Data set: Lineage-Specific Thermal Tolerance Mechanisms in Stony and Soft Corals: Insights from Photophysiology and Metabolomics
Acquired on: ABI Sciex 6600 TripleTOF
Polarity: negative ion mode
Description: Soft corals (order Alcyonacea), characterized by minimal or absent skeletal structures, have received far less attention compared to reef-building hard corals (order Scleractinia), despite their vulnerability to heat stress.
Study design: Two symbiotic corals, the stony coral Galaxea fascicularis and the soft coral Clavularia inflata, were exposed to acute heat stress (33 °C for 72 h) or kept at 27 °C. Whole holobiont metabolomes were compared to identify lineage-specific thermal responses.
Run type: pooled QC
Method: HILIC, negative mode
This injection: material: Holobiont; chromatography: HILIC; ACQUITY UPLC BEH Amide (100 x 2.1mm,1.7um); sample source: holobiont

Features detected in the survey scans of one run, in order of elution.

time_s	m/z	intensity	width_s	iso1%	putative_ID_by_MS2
37	369.127	2.4e5	2	-
37	905.593	2.4e5	3	-
37	627.407	1.6e5	3	-
37	385.122	1.2e5	3	-
37	690.250	9.8e4	2	-
37	238.070	9.2e4	6	-
37	657.452	8.6e4	2	-
37	510.169	8.5e4	5	-
37	904.579	8.1e4	4	-
37	635.216	8.0e4	4	-
37	194.044	7.1e4	3	-
37	651.212	6.1e4	3	-
37	272.075	5.9e4	3	-
37	494.171	5.7e4	3	-
37	165.066	4.9e4	4	-
38	303.232	8.7e6	3	20
38	331.262	4.9e6	3	23	C22H35O2-
38	255.232	3.2e6	3	17	C16H31O2-
38	301.216	2.9e6	3	-
38	253.216	2.7e6	2	17
38	413.288	2.5e6	2	27
38	327.230	1.5e6	3	-	C22H31O2-
38	227.200	1.2e6	2	-
38	275.200	1.0e6	2	-
38	365.266	9.1e5	2	-	C22H37O4-
38	317.210	8.6e5	2	-
38	268.081	7.2e5	3	-
38	335.221	7.0e5	2	24	C20H31O4-
38	283.261	6.1e5	3	26
38	722.507	5.8e5	6	44	C41H74NO7P [M-H]-
38	363.251	5.2e5	2	-
38	750.537	4.9e5	5	46	C43H77NO7P-
38	112.040	4.7e5	9	-
38	240.085	4.7e5	3	-
38	319.225	4.3e5	2	-
38	333.205	3.9e5	2	-	C20H29O4-
38	347.256	3.6e5	2	-
38	315.194	2.8e5	2	-
38	748.522	2.3e5	5	44	C43H76NO7P [M-H]-
38	225.184	2.1e5	2	-
38	325.200	2.0e5	2	-
38	251.199	1.9e5	2	-
38	299.086	1.8e5	5	-
38	224.091	1.7e5	3	-
38	720.491	1.5e5	6	47
38	167.034	1.3e5	3	-
38	337.234	1.2e5	2	-
38	274.091	1.1e5	5	-
38	356.131	1.1e5	2	-
38	171.041	7.5e4	3	-
38	273.184	6.7e4	3	-
39	411.137	1.9e5	3	-
39	321.104	1.6e5	11	24
39	222.039	1.6e5	4	-
39	143.034	1.3e5	14	-
39	511.286	2.3e5	3	28
39	571.306	2.2e5	3	31
39	509.271	1.9e5	3	27
39	569.291	1.6e5	3	30
39	590.204	7.7e4	5	-
40	657.492	2.1e5	3	42
40	957.550	9.2e4	3	56
40	1017.570	6.1e4	2	65
41	854.619	1.4e5	5	58
41	852.602	9.1e4	6	58
41	931.535	5.8e4	3	56
41	579.224	5.4e4	4	35
41	827.590	1.6e5	6	72
41	565.210	1.6e5	6	30
41	825.578	7.1e4	6	-
42	829.570	7.6e4	4	64
43	294.072	9.0e5	3	-
43	362.133	1.3e5	4	-
43	822.523	8.4e4	3	50
43	280.055	7.3e4	5	-
44	242.067	2.1e6	3	11
44	138.055	4.0e5	3	8
44	171.064	9.0e4	3	-
45	212.055	2.2e5	3	-	C9H10NO5-
45	120.008	1.6e5	4	12
45	166.050	1.4e5	4	10	C8H8NO3-
45	152.034	9.4e4	5	17	C7H6NO3-
45	409.307	9.1e4	4	32
45	278.112	8.7e4	3	16
45	808.507	7.6e4	3	48
45	458.137	5.7e4	3	26
45	150.055	5.0e4	3	-	C8H8NO2-
45	149.035	4.8e4	3	-
45	61.989	1.5e5	9	-
45	241.081	9.6e4	5	-
45	431.126	9.5e4	5	38
45	660.482	5.1e4	4	-
46	331.263	3.4e6	4	23	C22H35O2-
46	209.056	4.4e5	4	12
46	228.049	1.5e5	3	13	C9H10NO6-
46	632.451	1.2e5	3	40
46	285.071	6.1e4	5	-
47	214.071	1.7e5	3	-
47	406.123	7.2e4	7	25
47	161.044	6.4e4	8	-	C6H9O5-
47	184.060	6.3e4	3	-
47	251.051	5.1e4	6	12
47	474.280	5.0e4	4	19
47	303.232	7.8e6	3	20
47	305.244	7.5e5	3	19
47	329.246	5.4e5	3	25
47	259.241	1.1e5	3	18
47	215.055	9.3e4	4	-	C9H11O6-
47	309.276	7.0e4	3	-
47	274.091	5.9e4	3	-
47	210.022	5.3e4	7	10
47	428.243	4.7e4	3	22	C20H39NNaO5S-
47	371.187	4.7e4	4	21
47	492.292	4.6e4	4	-
48	281.247	1.4e6	3	20
48	307.261	2.8e5	3	22
48	224.023	2.7e5	8	7	C6H10NO6S-
48	265.146	7.0e4	10	-
48	196.060	5.6e4	5	-
48	357.171	5.5e4	6	18
49	301.216	2.4e6	3	22
49	327.231	1.2e6	3	24
49	279.232	1.1e6	3	21
49	283.261	8.2e5	3	25
49	277.216	4.4e5	3	19
49	392.143	2.3e5	5	24
49	283.092	1.7e5	3	-
49	761.519	9.4e4	3	44
49	364.112	7.5e4	6	27
49	239.066	5.1e4	6	-
49	171.041	4.6e4	4	-
49	255.232	4.9e6	3	15
49	253.216	3.9e6	3	15
49	275.201	1.1e6	3	20
49	251.200	2.6e5	3	21
50	227.201	2.0e6	2	14
50	249.184	5.8e4	3	-
50	875.419	5.8e5	3	53
50	225.185	3.5e5	3	16
50	313.102	3.1e5	4	15
50	873.410	2.6e5	3	54
50	234.123	6.2e4	7	15
51	849.403	7.7e5	3	47
51	847.395	4.0e5	3	48
51	276.981	3.7e5	3	9
51	345.241	2.3e5	4	25
51	827.417	1.2e5	3	41
51	199.169	1.1e5	3	-
51	825.404	9.4e4	3	-
51	291.133	9.2e4	3	-
51	377.015	7.5e4	3	-
51	375.017	6.5e4	3	17
51	827.484	5.9e4	3	-
51	805.447	4.8e4	3	-
52	380.032	5.6e4	3	15
52	341.209	5.0e4	4	25
52	518.072	5.1e4	3	23
53	325.199	1.3e5	3	19	C18H29O5-
54	413.288	1.4e6	4	26
54	80.917	1.3e6	13	-
54	78.919	1.2e6	13	-
54	591.203	7.6e4	14	33
54	877.552	4.5e4	4	55
54	299.086	5.0e4	8	15
55	491.063	3.3e5	6	19
55	317.210	2.6e5	6	22
55	347.256	1.4e5	4	23	C22H35O3-
55	846.490	1.3e5	11	46
56	315.194	9.7e4	5	24
56	385.256	2.1e5	3	24
56	229.003	1.4e5	10	5	C5H9O8S-
56	393.026	5.8e4	6	14
57	292.976	2.8e5	4	9
57	363.251	2.0e5	5	23	C22H35O4-
57	393.127	1.3e5	4	20
57	321.106	8.6e4	6	27
58	343.224	4.7e4	4	21
59	267.981	5.8e5	15	9
60	319.226	3.0e5	4	23
60	289.178	7.4e4	4	19
60	301.215	4.8e4	4	18
61	826.588	5.3e4	11	56	C46H85NO9P-
61	365.267	3.6e5	4	25	C22H37O4-
61	359.220	7.7e4	8	26
63	227.022	6.8e5	12	9
63	564.326	1.4e5	13	31	C27H51NO9P-
63	884.594	6.1e4	14	50
63	383.204	6.0e4	6	23
65	169.050	1.0e5	24	-
67	61.989	1.9e5	69	-
67	248.973	1.1e6	97	-
67	335.221	3.1e5	11	25
67	210.007	7.1e4	16	7	C5H8NO6S-
69	117.019	3.6e5	29	-	C4H5O4-
69	524.184	6.6e4	15	27
69	276.086	6.3e4	22	-
69	536.295	2.1e5	12	29
70	333.205	1.3e5	14	23
70	289.074	5.9e4	30	-
71	311.184	5.2e4	7	20	C17H27O5-
72	819.522	5.5e4	13	51
73	306.081	5.0e5	29	14
73	288.071	3.4e5	29	-
73	196.060	3.3e5	18	13	C9H10NO4-
73	240.051	4.1e5	18	13	C10H10NO6-
73	793.508	1.5e5	12	46
75	377.243	1.2e5	13	21
75	550.310	1.1e5	12	30
77	763.463	5.3e5	13	44
77	125.034	5.1e4	9	6
77	765.477	6.4e5	13	42
79	170.045	1.1e5	39	-
79	143.034	7.5e4	53	9	C6H7O4-
80	522.279	1.4e5	13	31
81	392.107	9.3e4	29	20
83	868.573	1.2e5	7	52
83	230.101	1.1e5	28	12	C10H16NO5-
83	750.544	1.0e5	9	49
85	307.189	5.8e4	13	20
86	404.117	9.5e4	15	-
86	854.557	7.4e4	7	54
86	111.019	5.0e4	9	-
89	629.312	1.5e5	9	33
89	627.296	9.8e4	9	36
92	951.564	5.4e4	16	53
93	248.058	6.3e4	26	-
93	511.286	1.6e5	9	31
93	547.258	1.0e5	9	32	C33H34F3N2O2-
93	365.266	8.0e4	7	24	C22H37O4-
93	545.247	5.8e4	9	27
94	615.296	2.6e5	6	33
94	613.281	1.7e5	7	35
94	571.306	1.6e5	8	-
94	572.302	7.9e4	6	-
94	574.280	5.4e4	9	31
95	696.502	6.6e4	10	45
95	566.337	6.5e4	11	-
95	274.055	2.5e5	14	14
95	503.321	2.1e5	11	31
97	588.199	1.2e5	25	30
97	278.076	5.5e4	26	-
97	501.304	5.4e4	9	32
98	153.029	4.6e4	23	9
99	399.138	5.6e5	19	19
101	475.290	3.0e5	7	32
101	333.204	6.5e4	9	23
103	216.086	1.0e5	19	12
103	169.088	6.4e4	5	8	C9H13O3-
104	405.147	8.1e4	8	33
105	748.521	4.9e4	13	48	C43H76NO7P [M-H]-
105	751.540	4.4e4	17	-
105	251.051	1.1e5	52	10
105	552.325	4.9e4	7	28
106	722.507	1.4e5	12	47	C41H74NO7P [M-H]-
106	248.075	5.8e4	10	-
107	224.032	2.8e5	11	10
107	509.271	1.4e5	9	32
107	810.638	1.1e5	7	54
107	808.623	5.2e4	7	51	C47H87NO9 [M-H]-
107	569.291	1.1e5	8	36
107	914.648	8.4e4	9	51
107	912.623	5.7e4	7	54
107	846.611	4.9e4	9	46
107	323.096	4.8e4	6	16	C12H19O10-
109	292.067	9.2e5	12	11
109	161.045	4.3e5	11	7
109	221.065	1.5e5	10	11
109	385.122	1.4e5	42	20
109	369.127	7.8e4	20	19
109	796.622	6.2e4	7	47	C46H87NO9 [M-H]-
109	574.183	5.2e4	11	28
109	900.632	4.9e4	7	54
109	103.003	2.6e5	25	4
109	188.055	1.7e5	11	9	C7H10NO5-
109	524.283	1.0e5	8	32
109	226.029	9.9e4	13	-
109	782.609	8.6e4	7	51	C45H84NO9-
109	886.619	6.7e4	7	53
109	358.159	5.8e4	13	22
109	558.189	4.9e4	10	31
110	273.070	5.4e4	9	-
111	333.204	6.8e4	4	24
113	335.221	2.1e5	3	23	C20H31O4-
113	726.546	5.5e4	7	47	C41H76NO9-
114	830.563	7.0e4	8	49
114	898.612	5.5e4	9	51
115	870.581	1.5e5	6	51	C47H85NO11P-
115	812.551	1.0e5	7	49
115	868.569	8.3e4	6	55
115	712.529	4.7e4	7	45	C40H75NO9 [M-H]-
116	826.589	2.1e5	7	59	C46H85NO9P-
117	824.576	1.1e5	7	57	C46H83NO9P-
117	829.575	5.2e4	8	-
119	619.369	2.2e5	10	41
120	505.336	7.5e4	6	29
120	617.352	6.4e4	9	31
120	279.063	5.7e4	26	-
120	931.535	5.1e4	13	55
123	591.337	2.6e5	8	32
124	477.304	4.8e4	6	29
125	172.006	1.5e5	9	-	C6H6NO3S-
125	345.019	5.7e4	7	19
126	1069.547	7.1e4	8	69
128	464.309	8.5e4	33	26
132	657.241	6.6e4	7	37
132	621.265	6.4e4	6	34
133	1017.560	7.7e4	7	62
133	957.549	5.9e4	6	56
133	936.569	4.6e4	4	65
134	930.601	8.7e4	4	72
134	218.065	7.1e4	7	13	C8H12NO6-
136	750.540	1.1e6	5	45	C43H78NO7P [M-H]-
136	748.525	5.6e5	4	48	C43H76NO7P [M-H]-
136	746.507	9.2e4	4	48
136	778.569	7.2e4	6	51	C45H81NO7P-
136	857.606	5.9e4	8	-
136	882.648	4.6e4	6	57
137	854.621	4.2e5	6	53	C46H86NO7P [M+CH3COO]-
137	852.604	2.4e5	6	54
137	274.092	1.2e5	16	14
137	850.589	1.1e5	5	56	C48H85NO9P-
137	722.510	2.2e6	4	43	C41H74NO7P [M-H]-
137	864.570	1.0e5	5	53	C48H83NO10P-
138	826.590	1.1e6	5	48	C44H82NO7P [M+CH3COO]-
138	720.493	5.0e5	3	48
138	752.551	2.7e5	6	45
138	829.587	1.5e5	6	-
138	621.383	1.1e5	5	35
138	868.599	6.5e4	6	52
138	866.581	5.9e4	6	57
139	824.577	5.8e5	5	50	C46H83NO9P-
139	858.603	1.2e5	5	55
139	657.492	5.9e4	16	39
141	800.570	7.6e4	3	50
141	798.556	7.4e4	4	54	C44H81NO9P-
141	832.587	5.7e4	4	46
141	436.279	5.2e4	18	24	C21H43NO6P-
141	844.597	4.7e4	5	50
141	812.542	1.4e5	4	50
141	814.552	1.1e5	3	48
141	804.600	1.0e5	5	52
141	802.585	9.3e4	3	52
141	816.567	8.6e4	5	51	C44H83NO10P-
141	593.351	6.3e4	4	35
142	818.582	7.4e4	5	48
143	790.556	7.0e4	4	46
145	168.032	1.2e5	9	7	C4H10NO4S-
146	860.595	7.1e4	4	49
147	832.565	1.1e5	4	48
148	1015.554	6.7e4	9	-
149	466.108	5.1e4	4	22
150	1019.554	2.1e5	3	64
151	1005.526	5.8e4	5	61
151	991.518	8.5e5	5	59
151	1017.571	2.3e5	9	60
151	955.534	5.9e4	9	-
152	993.527	3.3e6	5	52
152	957.550	1.9e5	10	58
153	979.510	5.0e4	5	52
154	967.512	3.6e6	4	51
154	965.496	5.2e5	4	59
154	931.534	1.6e5	6	57
154	387.083	4.9e4	4	14
155	945.525	6.3e5	4	52
155	943.508	3.3e5	4	53
155	951.566	6.0e4	4	49
156	134.047	1.3e6	8	8
156	555.279	1.2e6	5	29
156	941.494	2.1e5	4	57
156	279.037	6.0e4	6	11
156	649.195	5.5e4	4	28
156	921.520	8.1e4	4	48
156	1163.464	4.5e4	4	74
157	925.551	1.4e5	4	45
157	923.540	1.3e5	4	47
157	919.509	8.5e4	4	50
157	742.231	7.6e4	3	59
157	778.208	6.2e4	3	48
158	643.156	5.5e6	3	51
158	667.198	1.5e5	4	52
158	607.177	5.4e4	3	56
159	897.525	8.1e4	4	50
159	1025.514	6.1e4	4	60
160	527.248	7.0e4	4	29
161	373.068	8.2e4	5	17
162	287.123	6.6e4	3	16
163	657.135	4.5e4	4	56
163	130.889	1.4e5	17	-
163	128.891	1.2e5	17	-
163	132.885	6.1e4	17	9
163	302.064	4.7e4	6	15
164	555.281	1.0e6	3	29
164	649.202	6.1e4	3	41
166	369.142	5.8e4	3	21
166	333.166	4.5e4	3	-
167	645.140	5.0e4	3	51
169	678.410	1.2e5	4	43
175	659.146	1.3e5	3	48
175	657.133	5.9e4	5	54
176	596.331	2.9e6	4	35
